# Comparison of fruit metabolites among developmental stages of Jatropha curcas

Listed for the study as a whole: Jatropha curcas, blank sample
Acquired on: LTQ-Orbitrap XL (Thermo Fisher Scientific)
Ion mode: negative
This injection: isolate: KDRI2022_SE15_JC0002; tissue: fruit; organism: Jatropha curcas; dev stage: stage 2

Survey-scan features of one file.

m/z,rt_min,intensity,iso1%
873.854,4.98,1.8e5,64
618.893,4.98,1.8e5,55
772.872,4.98,1.7e5,147
900.849,4.98,1.7e5,128
775.370,4.98,1.6e5,74
889.351,4.98,1.6e5,73
1187.467,4.98,1.5e5,-
603.400,4.98,1.4e5,-
922.181,4.98,1.4e5,-
829.362,4.98,1.3e5,128
768.539,4.98,1.3e5,60
930.843,4.98,1.2e5,-
832.860,4.98,1.2e5,-
1131.810,4.98,1.2e5,61
943.842,4.98,1.1e5,99
715.383,4.98,1.0e5,-
844.193,4.98,1.0e5,113
1018.826,4.98,1.0e5,-
949.840,4.98,9.9e4,-
616.896,5.00,8.1e5,-
672.889,5.00,5.1e5,92
131.984,5.00,1.5e5,-
589.402,5.00,1.5e5,-
921.512,5.00,1.4e5,-
843.360,5.00,1.2e5,-
815.865,5.00,1.1e5,85
1073.320,5.00,1.1e5,201
847.357,5.00,1.1e5,-
426.918,5.00,1.0e5,-
417.892,5.03,2.3e5,-
272.964,5.03,2.1e5,-
516.896,5.03,1.5e5,-
531.872,5.03,1.4e5,-
312.903,5.03,1.0e5,-
426.882,5.03,1.0e5,-
402.916,5.06,1.1e5,-
288.936,5.06,1.0e5,-
560.901,5.08,1.5e5,-
332.942,5.11,6.4e5,9
474.937,5.11,2.2e5,-
